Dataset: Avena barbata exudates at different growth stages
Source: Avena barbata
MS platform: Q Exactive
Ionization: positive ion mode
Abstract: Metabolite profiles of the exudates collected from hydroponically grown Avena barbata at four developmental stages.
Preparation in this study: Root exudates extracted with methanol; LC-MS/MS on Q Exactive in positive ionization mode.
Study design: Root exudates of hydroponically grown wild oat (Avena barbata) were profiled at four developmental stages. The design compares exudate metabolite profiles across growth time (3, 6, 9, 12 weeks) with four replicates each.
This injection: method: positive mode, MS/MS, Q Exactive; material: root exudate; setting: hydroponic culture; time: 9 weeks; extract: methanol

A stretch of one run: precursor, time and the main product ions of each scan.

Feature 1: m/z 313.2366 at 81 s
{"x": [71.0865,91.0551,95.0863,99.0812,109.1018,125.0966,135.1173,141.1278,149.0239,161.1329,169.1228,189.1125,259.2065,277.2170,278.2200,295.2278,296.2315,313.2345],
 "intensity": [5,20,3,8,4,4,3,10,10,4,10,5,4,31,4,74,9,100]}

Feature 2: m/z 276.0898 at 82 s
{"x": [61.0118,75.0274,87.0450,89.0606,101.0063,128.0712,142.0504,150.0555,152.0712,156.0661,170.0454,170.0638,196.0613,198.0591,210.0771,226.0540,228.0874,276.0910],
 "intensity": [22,15,48,16,20,28,56,18,34,49,36,20,22,100,16,69,25,45]}

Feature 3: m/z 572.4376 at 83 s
{"x": [57.0710,71.0865,73.0658,83.0865,85.1021,89.0606,99.1177,117.0917,133.0865,141.1642,177.1127,221.1388,229.2169,273.2435,415.2552,555.4124,556.4152,572.4390],
 "intensity": [12,19,4,5,23,58,4,5,49,5,19,4,5,5,5,26,4,100]}

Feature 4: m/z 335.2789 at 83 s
{"x": [57.0710,71.0866,73.0658,83.0864,85.1021,89.0606,99.1176,107.0710,133.0865,134.0898,141.1642,151.0970,177.1127,195.1234,196.1264,229.2166,319.2854,335.2800],
 "intensity": [30,42,2,7,49,100,5,6,60,2,4,10,19,86,3,3,2,73]}

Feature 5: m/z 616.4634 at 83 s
{"x": [57.0710,71.0865,73.0657,83.0865,85.1021,87.0449,89.0606,99.1177,117.0917,133.0864,141.1642,177.1127,221.1391,229.2171,273.2430,459.2830,599.4381,616.4649],
 "intensity": [12,19,4,4,24,5,59,4,6,44,5,18,6,5,5,4,18,100]}

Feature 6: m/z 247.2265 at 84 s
{"x": [57.0710,71.0866,72.0900,85.1021,86.1055,89.0606,99.1177,102.0921,107.0710,108.0744,141.1639,162.0765],
 "intensity": [66,100,4,97,5,50,5,3,62,2,2,2]}

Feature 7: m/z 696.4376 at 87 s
{"x": [73.0657,87.0450,89.0606,131.0708,133.0864,134.0898,175.0969,177.1127,221.1387,679.4127,680.4161,696.4394],
 "intensity": [2,15,100,6,79,2,4,24,5,22,3,88]}

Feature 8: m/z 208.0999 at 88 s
{"x": [61.0117,87.0272,100.0764,147.0479,148.0795,149.0833,160.0972,208.1007],
 "intensity": [3,2,17,40,100,4,5,61]}

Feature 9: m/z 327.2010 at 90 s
{"x": [87.0450,89.0606,98.9850,131.0710,133.0864,134.0897,174.9929,177.1128,195.1235,219.1232,221.1388,239.1499,283.1761,327.2026],
 "intensity": [5,100,8,2,86,3,3,23,2,3,5,5,7,46]}

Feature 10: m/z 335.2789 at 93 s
{"x": [57.0710,71.0865,83.0865,85.1021,89.0606,99.1176,107.0710,133.0864,134.0898,141.1642,151.0972,177.1127,195.1233,196.1262,229.2160,318.1966,319.2856,335.2798],
 "intensity": [28,42,8,47,100,6,6,61,2,4,12,19,81,4,2,3,3,69]}

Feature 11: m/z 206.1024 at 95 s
{"x": [59.0503,82.0660,84.0453,86.0609,88.0403,94.0295,102.0558,110.0609,116.0713,126.0555,128.0712,144.0663,146.0818,162.0767,163.0803,174.0767,188.0922,206.1031],
 "intensity": [3,4,7,3,17,3,100,3,53,9,4,3,15,67,3,12,12,76]}

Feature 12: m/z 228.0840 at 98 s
{"x": [83.0865,86.0974,87.0450,97.0657,106.0272,111.0449,113.0216,114.0922,114.9622,123.0813,129.0555,138.0532,139.0563,153.0932,153.1031,181.0979,201.1062,228.0852],
 "intensity": [4,2,3,2,7,2,9,5,2,2,3,100,3,3,3,7,10,53]}

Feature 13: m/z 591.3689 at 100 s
{"x": [95.0865,105.0343,175.1485,187.1488,199.1484,203.1439,205.1595,223.1698,227.1438,231.1388,231.1753,423.3278,433.3123,441.3380,451.3223,469.3332,573.3603,591.3705],
 "intensity": [7,10,8,14,8,11,24,17,22,8,9,29,10,32,27,48,10,100]}

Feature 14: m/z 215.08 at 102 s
{"x": [61.0118,74.0975,113.0717,123.0556,136.0401,155.0643,156.0667,157.0620,158.0820,167.0822,183.0595,184.0430,184.0622,187.0908],
 "intensity": [4,6,4,3,3,3,3,2,2,12,100,3,6,3]}

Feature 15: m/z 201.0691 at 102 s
{"x": [137.0713,141.0484,169.0436,170.0474,186.0403,201.0690],
 "intensity": [5,6,100,4,4,14]}

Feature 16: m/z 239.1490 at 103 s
{"x": [89.0606,90.0639,107.0712,133.0865,151.0970,177.1128,195.1235,239.1496],
 "intensity": [100,2,2,57,5,7,5,18]}

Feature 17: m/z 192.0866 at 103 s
{"x": [59.0502,85.0294,86.0610,87.0450,102.0557,103.0398,103.0591,114.0557,129.0553,132.0661,146.0818,160.0613,174.0771,192.0873],
 "intensity": [8,2,3,9,100,6,2,3,3,23,3,2,4,21]}

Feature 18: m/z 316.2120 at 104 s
{"x": [62.0611,63.0153,86.0975,87.0450,102.0921,103.0954,115.0397,123.1174,128.1070,159.0661,175.0975,176.0921,184.1703,216.1238,217.1264,316.2129],
 "intensity": [1,1,1,2,26,1,1,5,1,1,1,4,1,14,1,100]}

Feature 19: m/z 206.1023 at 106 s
{"x": [59.0503,82.0660,84.0453,86.0609,88.0403,94.0297,102.0558,110.0608,116.0713,126.0555,128.0713,144.0656,146.0817,162.0767,163.0802,174.0768,188.0922,206.1031],
 "intensity": [3,4,7,3,17,3,100,3,56,8,4,3,13,65,2,13,13,76]}

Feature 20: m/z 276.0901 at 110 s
{"x": [61.0117,75.0274,87.0450,101.0063,128.0714,142.0504,150.0556,152.0712,156.0660,157.0502,170.0456,170.0624,196.0614,198.0592,210.0769,226.0539,228.0877,276.0898],
 "intensity": [15,13,40,19,30,50,20,29,39,46,37,22,18,100,16,75,26,44]}

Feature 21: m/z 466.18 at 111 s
{"x": [89.0606,133.0868,337.0247,393.0875,394.0908,449.1505,450.1537,458.7899,466.1777],
 "intensity": [2,2,14,100,8,97,10,3,5]}

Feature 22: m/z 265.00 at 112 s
{"x": [102.0922,107.0711,144.0661,223.9777,241.9883,256.0041],
 "intensity": [3,3,4,45,100,35]}

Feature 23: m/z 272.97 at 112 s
{"x": [150.0561,174.1131,195.1389,196.1426,225.0883,255.1598,256.1631,272.9706],
 "intensity": [2,6,60,9,2,100,30,43]}

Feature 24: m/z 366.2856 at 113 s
{"x": [57.0710,59.0503,71.0866,83.0864,85.1021,87.0450,89.0606,103.0398,103.0761,147.1021,163.0971,165.1130,191.0921,209.1028,229.2171,303.2549,349.2597,350.2632],
 "intensity": [16,13,25,7,29,15,9,40,13,26,60,11,25,72,12,7,100,12]}

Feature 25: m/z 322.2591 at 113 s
{"x": [57.0710,59.0502,71.0866,83.0865,85.1022,87.0450,89.0607,99.1177,103.0398,103.0762,107.0711,119.0710,121.0867,147.0657,165.0764,259.2278,305.2334,306.2365],
 "intensity": [27,5,46,15,52,23,10,6,66,65,25,56,13,60,100,18,83,11]}

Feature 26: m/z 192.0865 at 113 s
{"x": [102.0558,103.0397,103.0590,114.0557,132.0661,146.0818,174.0768,192.0874],
 "intensity": [100,5,3,3,23,3,4,22]}

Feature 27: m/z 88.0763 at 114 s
{"x": [70.0662,71.0695,72.0454,88.0766],
 "intensity": [23,1,10,100]}

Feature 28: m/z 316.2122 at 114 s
{"x": [62.0611,81.0708,84.0817,102.0922,103.0954,115.0397,123.1175,128.1076,176.0925,184.1700,216.1238,316.2130],
 "intensity": [2,1,1,40,1,1,8,1,2,1,7,100]}

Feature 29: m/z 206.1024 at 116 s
{"x": [74.0611,82.0661,84.0453,86.0610,88.0403,94.0294,102.0558,103.0591,110.0610,116.0713,126.0556,128.0712,144.0664,146.0818,162.0767,174.0766,188.0924,206.1031],
 "intensity": [2,3,7,4,16,3,100,3,3,55,7,5,3,15,65,12,14,79]}

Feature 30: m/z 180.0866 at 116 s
{"x": [55.0190,60.0455,83.0501,84.0454,85.0294,88.0402,102.0558,103.0400,115.0398,120.0663,120.0807,123.0924,126.0555,134.9970,148.0401,148.0611,162.0770,180.0877],
 "intensity": [11,24,6,6,3,11,37,6,17,100,22,3,4,3,5,7,18,83]}

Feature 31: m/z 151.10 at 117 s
{"x": [58.0663,59.0741,87.0451,89.0607,90.0639,105.0705,107.0711,133.0653,134.0607,151.0976],
 "intensity": [3,5,3,100,2,5,5,12,27,4]}

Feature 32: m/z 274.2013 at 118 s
{"x": [85.0659,117.0553,123.1174,134.0818,174.1132,175.1155,218.1399,274.2022],
 "intensity": [1,2,1,6,24,1,1,100]}

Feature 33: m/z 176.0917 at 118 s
{"x": [60.0455,65.0067,72.0455,87.0449,96.0453,98.0610,103.0398,114.0554,116.0714,126.0557,128.0713,130.0657,144.0661,145.0697,149.0239,158.0820,158.1181,176.0928],
 "intensity": [6,4,12,3,13,5,2,4,5,8,13,4,100,5,19,5,9,23]}

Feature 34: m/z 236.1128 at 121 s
{"x": [59.0503,74.0611,84.0453,86.0609,102.0558,103.0399,116.0714,132.0660,140.0710,144.0661,146.0817,150.0555,158.0822,162.0764,176.0925,204.0873,218.1028,236.1132],
 "intensity": [2,24,6,6,5,8,38,6,5,17,36,2,11,2,40,14,20,100]}

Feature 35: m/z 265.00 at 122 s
{"x": [87.0448,102.0557,102.0921,131.0712,144.0663,147.0477,204.0699,206.0850,220.1014,223.9777,237.9940,241.9883,256.0040],
 "intensity": [3,3,3,3,3,3,3,6,4,46,2,100,33]}

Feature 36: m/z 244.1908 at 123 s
{"x": [83.0864,86.0974,87.0450,97.0655,102.0922,104.0715,123.1175,143.0948,144.1026,163.1487,180.1749,181.0980,181.1594,193.1393,198.1862,226.1809,227.1842,244.1916],
 "intensity": [1,8,4,1,2,7,2,1,22,3,5,13,2,2,2,50,4,100]}

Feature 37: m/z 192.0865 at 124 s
{"x": [102.0558,103.0399,103.0590,114.0557,132.0661,146.0818,174.0768,192.0874],
 "intensity": [100,4,3,3,23,3,4,20]}

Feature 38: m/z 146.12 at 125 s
{"x": [61.0118,62.9301,64.9284,69.0710,86.0974,87.0273,87.1008,105.9546,121.9669,122.9704,123.9650,128.0714,146.1183],
 "intensity": [2,2,6,2,100,4,4,4,16,2,52,3,6]}

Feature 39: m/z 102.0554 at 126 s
{"x": [56.0506,74.0247,74.0611,84.0454,85.0294,102.0558],
 "intensity": [22,100,54,25,10,57]}

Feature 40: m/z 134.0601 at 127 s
{"x": [53.0396,56.0506,73.0657,74.0611,79.0553,89.0606,91.0552,102.0559,105.0345,106.0660,107.0501,107.0695,109.0655,116.0502,124.0528,132.0452,134.0607],
 "intensity": [1,1,1,9,8,3,15,1,1,28,1,1,2,10,1,1,100]}

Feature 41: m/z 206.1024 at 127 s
{"x": [74.0611,82.0662,84.0453,86.0611,88.0402,94.0296,102.0558,103.0592,110.0610,116.0714,126.0556,128.0713,144.0662,146.0818,162.0767,174.0768,188.0926,206.1032],
 "intensity": [4,4,8,4,15,3,100,3,3,55,8,4,3,15,69,13,13,77]}

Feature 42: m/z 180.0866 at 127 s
{"x": [55.0190,60.0455,84.0454,85.0295,88.0402,102.0558,103.0398,111.0447,115.0399,117.0554,120.0663,121.0695,126.0558,148.0403,148.0610,162.0770,162.0919,180.0876],
 "intensity": [4,25,5,3,13,33,4,2,5,3,100,2,5,3,6,19,2,77]}

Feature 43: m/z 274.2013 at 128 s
{"x": [81.0709,85.0661,116.0717,117.0551,123.1179,134.0818,158.1184,171.0771,174.1133,175.1165,218.1400,225.0879,226.0727,274.2023],
 "intensity": [1,1,1,1,2,6,2,1,24,1,1,1,1,100]}

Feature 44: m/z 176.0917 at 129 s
{"x": [60.0455,68.0506,72.0455,96.0453,98.0609,103.0398,114.0561,116.0712,126.0557,128.0712,144.0661,145.0290,145.0695,149.0239,158.0819,158.1181,176.0926],
 "intensity": [4,3,13,14,6,5,3,4,8,11,100,4,4,9,4,4,24]}

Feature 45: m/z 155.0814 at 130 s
{"x": [58.0663,67.0554,81.0709,85.0770,86.0610,95.0612,95.0863,96.0452,109.1018,111.0564,113.0718,126.1030,131.9620,136.0666,137.0710,138.0795,149.9726,155.0819],
 "intensity": [5,7,4,7,7,46,4,12,6,5,11,4,7,8,8,23,10,100]}

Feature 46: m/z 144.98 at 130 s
{"x": [62.9301,72.0455,81.0708,84.0453,85.0295,86.0611,86.0974,87.0449,103.9563,116.0714,121.9668,144.9828],
 "intensity": [12,4,3,2,3,4,41,4,7,4,100,5]}

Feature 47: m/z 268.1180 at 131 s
{"x": [60.0455,72.0454,74.0611,86.0610,102.0558,137.0603,163.0760,177.0554,179.0708,191.0714,203.0715,205.0869,220.0979,221.0818,232.0976,250.1081,250.9886,268.1189],
 "intensity": [4,97,5,3,12,16,3,4,5,5,3,3,5,7,7,13,9,100]}

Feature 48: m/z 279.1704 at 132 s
{"x": [57.0710,86.0973,120.0815,121.0848,132.1024,149.0239,208.0980,233.1656,256.0039,279.1714],
 "intensity": [6,11,100,5,5,46,2,5,2,20]}

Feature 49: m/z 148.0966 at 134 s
{"x": [60.0455,70.0661,87.0450,88.0766,89.0800,102.0556,120.0662,121.0291,123.9648,130.0865,131.0497,148.0972],
 "intensity": [11,10,2,100,3,2,18,7,7,4,10,22]}

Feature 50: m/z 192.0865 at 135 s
{"x": [102.0557,103.0397,103.0590,114.0556,132.0660,146.0817,174.0764,192.0872],
 "intensity": [100,5,3,3,24,3,3,21]}

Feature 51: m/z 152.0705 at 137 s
{"x": [58.0662,59.0740,89.0606,106.0658,133.0655,134.0606,135.0642,152.0711],
 "intensity": [3,6,5,2,2,100,6,14]}

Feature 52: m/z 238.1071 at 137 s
{"x": [59.0503,72.0454,87.0450,89.0606,102.0557,103.0396,107.0499,117.0917,133.0865,149.0605,163.0761,175.0760,190.0872,192.1025,202.0869,203.1288,220.0979,238.1082],
 "intensity": [16,90,48,14,10,11,14,5,8,9,5,5,9,11,5,12,16,100]}

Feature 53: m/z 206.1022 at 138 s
{"x": [82.0661,84.0453,86.0608,88.0402,102.0558,116.0713,126.0555,128.0346,128.0712,144.0656,146.0817,149.0241,162.0767,174.0405,174.0769,188.0567,188.0925,206.1033],
 "intensity": [3,8,4,19,100,56,8,4,5,3,17,5,70,5,14,4,12,95]}

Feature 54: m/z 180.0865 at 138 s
{"x": [60.0455,71.0502,84.0453,85.0293,88.0402,102.0558,103.0396,116.0714,117.0555,120.0662,126.0554,148.0402,148.0609,162.0562,162.0768,162.0918,163.0424,180.0874],
 "intensity": [23,8,6,3,38,36,5,5,4,100,5,3,7,5,18,3,3,78]}

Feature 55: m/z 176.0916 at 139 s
{"x": [69.0345,72.0454,75.0451,96.0452,98.0609,103.0397,114.0556,116.0713,126.0555,128.0712,130.0657,131.0689,135.0445,144.0660,145.0695,149.0239,158.0817,176.0925],
 "intensity": [5,14,4,13,7,45,4,5,8,13,17,4,28,100,4,12,6,26]}

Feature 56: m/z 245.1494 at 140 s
{"x": [58.0662,70.0662,74.0611,84.0454,86.0974,88.0403,97.1019,118.0870,125.0967,132.1024,144.1023,155.1186,181.0984,189.1127,199.1451,201.1240,201.9871,245.1484],
 "intensity": [12,21,57,14,59,12,12,46,21,29,49,18,19,32,33,39,11,100]}

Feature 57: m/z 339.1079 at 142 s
{"x": [103.0399,104.0536,120.0815,145.0289,146.0640,166.0869,174.0587,177.0553,178.0587,339.1066],
 "intensity": [3,2,4,2,3,11,4,100,7,11]}

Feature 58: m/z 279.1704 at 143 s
{"x": [57.0710,74.0609,86.0974,120.0814,121.0841,132.1024,149.0239,149.0747,166.0868,178.0868,233.1661,261.1277,279.1711],
 "intensity": [5,3,10,100,4,5,38,5,4,3,6,2,20]}

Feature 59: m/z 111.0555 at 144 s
{"x": [56.0506,67.0554,69.0457,69.0711,70.0410,71.0614,83.0613,84.0818,93.0457,93.0708,111.0560],
 "intensity": [2,1,1,1,3,1,27,1,3,1,100]}

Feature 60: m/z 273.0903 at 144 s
{"x": [61.0117,64.0809,114.0555,123.0560,142.0504,153.0662,170.0454,171.0768,207.0771,213.0697,225.0879,227.0849,241.0648,241.1173,242.0674,245.0957,255.0800,273.0910],
 "intensity": [1,1,2,1,12,2,4,3,1,1,6,1,37,1,3,2,2,100]}

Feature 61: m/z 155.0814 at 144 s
{"x": [58.0662,85.0769,86.0610,95.0612,96.0088,96.0452,110.0609,111.0562,113.0717,123.0445,131.9619,136.0764,137.0713,138.0571,138.0793,141.0662,149.9726,155.0820],
 "intensity": [4,2,8,11,2,12,1,1,11,1,2,2,5,1,23,4,3,100]}

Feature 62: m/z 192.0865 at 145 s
{"x": [102.0557,103.0397,103.0590,114.0557,132.0660,146.0817,174.0768,192.0872],
 "intensity": [100,5,3,2,23,3,4,21]}

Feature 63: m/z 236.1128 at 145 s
{"x": [74.0610,84.0454,86.0610,98.0608,102.0557,103.0397,116.0713,132.0660,140.0712,144.0660,146.0817,150.0554,158.0817,162.0768,176.0922,204.0874,218.1030,236.1136],
 "intensity": [27,4,6,2,4,3,39,3,4,16,35,3,12,3,37,11,14,100]}

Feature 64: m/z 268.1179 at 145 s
{"x": [60.0455,72.0454,74.0610,86.0610,87.0449,102.0557,137.0602,163.0757,177.0552,179.0708,191.0708,203.0710,205.0867,220.0974,221.0816,232.0975,250.1081,268.1187],
 "intensity": [3,98,4,3,3,12,17,3,4,6,5,3,5,5,7,7,13,100]}

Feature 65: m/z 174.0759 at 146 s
{"x": [84.0454,86.0609,96.0453,100.0764,102.0557,114.0556,116.0713,117.0703,124.0399,128.0711,130.0656,132.0660,142.0504,145.0654,146.0816,156.0297,156.0660,174.0768],
 "intensity": [10,15,7,10,9,29,13,7,15,11,8,6,25,10,86,14,11,100]}

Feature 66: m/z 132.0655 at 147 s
{"x": [57.0346,60.0455,61.0295,68.0505,69.0346,72.0454,73.0294,74.0610,84.0454,85.0294,86.0610,86.0973,96.0452,102.0559,103.0398,105.0706,114.0557,132.0661],
 "intensity": [19,19,6,12,9,40,34,10,6,37,17,15,6,6,100,36,24,37]}

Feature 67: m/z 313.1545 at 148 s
{"x": [89.0606,91.0551,103.0398,120.0814,121.0849,133.0864,149.0239,166.0868,297.1553,313.1552],
 "intensity": [3,8,7,100,5,3,4,10,10,17]}

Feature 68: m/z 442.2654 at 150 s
{"x": [57.0346,69.0345,73.0294,85.0293,97.0292,115.0396,127.0395,131.1072,133.0499,145.0500,150.0766,163.0606,229.1553,241.0713,259.0819,293.1966,295.1033,442.2686],
 "intensity": [8,8,38,73,43,48,43,8,12,100,9,37,17,8,13,49,34,14]}

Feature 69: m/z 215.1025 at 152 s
{"x": [74.0974,125.0715,137.0714,151.0871,155.0820,156.0857,167.0820,179.0824,197.0928,198.0959,198.1155,215.1030],
 "intensity": [3,2,2,3,100,4,5,3,50,3,2,74]}

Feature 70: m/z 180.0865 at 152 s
{"x": [55.0190,60.0455,69.0345,71.0502,72.0090,88.0402,99.0448,102.0557,103.0397,109.0654,117.0553,120.0661,126.0556,135.0446,148.0398,148.0608,162.0768,180.0872],
 "intensity": [6,24,7,53,11,26,10,35,5,6,26,100,4,8,11,7,18,81]}

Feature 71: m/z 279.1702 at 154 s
{"x": [57.0710,86.0973,87.1006,120.0814,121.0848,132.1026,149.0239,150.0272,166.0868,233.1652,279.1712],
 "intensity": [6,100,3,60,3,3,51,3,13,3,24]}

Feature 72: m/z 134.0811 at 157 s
{"x": [56.0506,74.0610,75.0644,116.0713,134.0817],
 "intensity": [21,100,2,8,22]}

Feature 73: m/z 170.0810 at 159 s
{"x": [72.0453,89.0718,125.0603,134.0605,151.0760,152.0711,153.0746,170.0818],
 "intensity": [3,5,4,9,12,100,6,39]}

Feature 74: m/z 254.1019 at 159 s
{"x": [60.0455,87.0449,137.0602,150.0556,150.0682,152.0717,176.0711,177.0791,178.0870,191.0708,193.0731,194.0814,195.0665,195.0899,224.0922,236.0926,241.0825,254.1033],
 "intensity": [13,2,5,7,4,4,7,10,6,14,2,7,3,18,12,14,3,100]}
